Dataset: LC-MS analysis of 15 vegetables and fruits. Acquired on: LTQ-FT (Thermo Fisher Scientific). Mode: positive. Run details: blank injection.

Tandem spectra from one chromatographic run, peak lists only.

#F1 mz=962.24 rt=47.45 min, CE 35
vs, > 50 %: 849.14,823.10 | s, 20–50 %: 915.98 | m, 5–20 %: 921.03

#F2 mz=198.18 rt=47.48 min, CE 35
vs, > 50 %: 82.85,96.89,106.94 | s, 20–50 %: 120.92,94.93,92.87,80.89,68.91,110.82,113.91,128.05,78.92,99.97,180.00 | m, 5–20 %: 85.89,124.98,71.91,66.89,70.89,156.05,139.05,134.96,181.14,84.85,142.07,124.03,156.95,108.95

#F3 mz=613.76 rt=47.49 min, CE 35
vs, > 50 %: 307.54 | s, 20–50 %: 401.42,454.75,415.10,594.45 | m, 5–20 %: 359.10,473.19,602.77,595.43,555.37,305.21,306.52,509.48,588.52,349.53,333.45,383.24,523.73,570.69,281.47,373.12,350.32,484.23,308.65,218.79,579.86,577.60,482.79

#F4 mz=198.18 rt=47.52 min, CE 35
vs, > 50 %: 82.90,96.94,120.94,106.97,94.94,80.88 | s, 20–50 %: 68.86,92.87,110.88,99.95,128.01,125.04,113.96,78.84,180.12 | m, 5–20 %: 71.95,85.88,156.11,66.85,141.91,134.98,163.03,71.00,104.90,138.08,109.02,96.09,84.91

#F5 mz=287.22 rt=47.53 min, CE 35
vs, > 50 %: 269.07,245.79 | s, 20–50 %: 259.12,198.98,224.90,156.94 | m, 5–20 %: 124.92,241.14,223.12,122.98,163.01,231.21,214.95,137.05,175.09,200.18,173.14,255.27,211.17,149.17,203.16,186.33,216.95,188.99,110.97,270.81,198.05,146.96

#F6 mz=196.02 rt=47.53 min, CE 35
vs, > 50 %: 154.87,138.98 | s, 20–50 %: 137.88,178.02 | m, 5–20 %: 175.30,184.38,133.91,152.00,136.01,88.88,167.95

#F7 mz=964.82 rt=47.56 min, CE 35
vs, > 50 %: 928.66,946.40,931.18 | s, 20–50 %: 929.68 | m, 5–20 %: 910.05

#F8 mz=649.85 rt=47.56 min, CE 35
vs, > 50 %: 631.95,606.42,631.12 | s, 20–50 %: 605.32,366.57,649.68,371.34,613.72,565.29 | m, 5–20 %: 629.23,333.04,603.18,398.34,524.72

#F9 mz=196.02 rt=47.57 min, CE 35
vs, > 50 %: 154.93,139.01 | s, 20–50 %: 138.04,184.28,178.03 | m, 5–20 %: 150.04,151.96,154.29,175.24,134.00,167.78,95.92,88.90,135.15 | w, ≤ 5 %: 89.99,123.99

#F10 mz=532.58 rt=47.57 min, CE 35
vs, > 50 %: 282.33,532.62 | s, 20–50 %: 515.32 | m, 5–20 %: 433.03,283.31,514.47,504.77,265.52,370.24,461.87,516.15,420.86 | w, ≤ 5 %: 294.55,454.75,228.88

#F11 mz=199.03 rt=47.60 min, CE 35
vs, > 50 %: 157.96,96.83,82.95,106.79,68.78,80.88 | s, 20–50 %: 94.90,110.97,92.91,128.03,114.01,121.03,181.07,99.99,97.99,96.00,83.97,180.32,78.78,107.95 | m, 5–20 %: 135.04,85.82,82.08,109.01,157.29,71.85,142.97,163.15

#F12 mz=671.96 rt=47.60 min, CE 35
vs, > 50 %: 653.94,635.84,626.02,455.27 | s, 20–50 %: 655.35,618.04,531.53,353.26,473.18,371.40,553.25,652.27,454.62,476.10 | m, 5–20 %: 335.42,656.26,654.74,589.07,411.39,219.21

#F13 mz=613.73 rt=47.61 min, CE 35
vs, > 50 %: 595.16,307.45,596.53 | s, 20–50 %: 455.20,309.62,473.26,567.77,305.30 | m, 5–20 %: 578.09,396.76,245.03,281.91,447.25,311.80,613.65,569.29,591.24,415.42,482.82,349.33,540.54,418.05,572.65,328.09,390.15,522.75,325.07,371.12

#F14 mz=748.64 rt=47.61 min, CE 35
vs, > 50 %: 730.99,674.89,505.39,712.58,702.32,486.07 | s, 20–50 %: 480.03,589.31,467.47,374.95,265.25,607.96,748.67 | m, 5–20 %: 256.80

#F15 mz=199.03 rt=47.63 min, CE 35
vs, > 50 %: 157.94,82.95,96.94,181.00 | s, 20–50 %: 110.96,94.99,80.92,106.91,121.00,68.84,92.96,71.95,163.06,113.94 | m, 5–20 %: 66.91,78.88,70.94,108.92,85.93,99.95,97.79,83.97,82.08,124.94,128.03,135.06,96.07,156.10

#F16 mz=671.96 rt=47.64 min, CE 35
vs, > 50 %: 654.13,671.57,653.44,614.10 | s, 20–50 %: 636.02,630.64,353.33,644.67,451.59,267.20,268.08,574.12 | m, 5–20 %: 628.56,625.11,264.76,314.23,643.48,663.62,455.24,336.80,531.48,652.59,256.83,397.05,626.17,512.95,476.58

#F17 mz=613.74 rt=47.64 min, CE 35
vs, > 50 %: 569.42,397.21,305.54,306.29,577.79,613.57,568.04,553.79,595.80,570.52,455.07,531.18 | s, 20–50 %: 309.31,509.62,476.41,557.23,307.18,475.79,325.25,596.49,371.19,355.99,427.03,264.53,457.14,308.07 | m, 5–20 %: 323.23,279.43

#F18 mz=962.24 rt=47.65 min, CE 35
vs, > 50 %: 755.43 | s, 20–50 %: 936.23,925.76,960.15 | m, 5–20 %: 917.99,944.47,871.52

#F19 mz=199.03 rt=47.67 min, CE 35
vs, > 50 %: 157.94,82.95,96.94,110.95 | s, 20–50 %: 106.89,94.95,181.13,80.89,68.93,120.87,99.98,92.96,127.93,180.46 | m, 5–20 %: 85.90,124.00,124.98,78.87,71.94,66.81,157.15,113.95,70.94,121.98,138.96,95.93,134.97,97.99

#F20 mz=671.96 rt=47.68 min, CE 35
vs, > 50 %: 655.05,654.31,570.29,548.34 | s, 20–50 %: 652.90,513.17,415.01,390.09,455.10,671.67,336.22,396.82,472.88,574.45,636.26,551.56 | m, 5–20 %: 410.84,369.06,325.56,591.61,625.72,367.19,232.99,282.97

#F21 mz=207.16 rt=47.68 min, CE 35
vs, > 50 %: 150.98,132.92 | s, 20–50 %: 144.90,88.95 | m, 5–20 %: 189.02,165.90 | w, ≤ 5 %: 179.07,164.97

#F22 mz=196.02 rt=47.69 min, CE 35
vs, > 50 %: 154.77 | s, 20–50 %: 139.02,178.03 | m, 5–20 %: 137.92,175.34,133.84,121.06,168.10 | w, ≤ 5 %: 187.02

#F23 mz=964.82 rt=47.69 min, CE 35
vs, > 50 %: 947.61 | s, 20–50 %: 925.63,964.83,863.64,907.47 | m, 5–20 %: 946.49

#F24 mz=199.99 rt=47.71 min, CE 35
vs, > 50 %: 158.87 | m, 5–20 %: 181.98

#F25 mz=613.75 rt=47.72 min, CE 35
vs, > 50 %: 307.34 | s, 20–50 %: 381.34,306.30,397.09,596.23,385.01,517.10,591.79 | m, 5–20 %: 349.41,595.19,391.50,577.82,415.18,607.53,316.31,301.14,314.75,197.06,459.97,267.32,570.25,457.46,455.19,221.28,583.30,398.07,587.10,320.92

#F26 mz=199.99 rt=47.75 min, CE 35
vs, > 50 %: 158.85 | m, 5–20 %: 181.89

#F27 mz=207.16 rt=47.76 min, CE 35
vs, > 50 %: 150.99,132.92 | s, 20–50 %: 145.02,88.87 | m, 5–20 %: 189.06,165.92 | w, ≤ 5 %: 179.07,147.08

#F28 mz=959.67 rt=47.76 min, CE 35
vs, > 50 %: 714.56,801.82,920.45

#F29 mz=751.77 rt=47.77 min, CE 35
vs, > 50 %: 420.16,723.53,731.32 | s, 20–50 %: 433.52,734.47,751.50,509.22,718.29,626.09,710.48,323.42 | m, 5–20 %: 732.35,309.25,443.41,707.00

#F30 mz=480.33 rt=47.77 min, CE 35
vs, > 50 %: 462.03,463.13 | s, 20–50 %: 380.95,437.42,408.94,458.74,393.01 | m, 5–20 %: 451.82,205.08,426.19,336.28,419.11,438.85,431.11,195.20,351.95,310.31,458.04,292.15,387.96,464.98,204.03,171.92,443.14,450.61,268.13,241.46,435.36
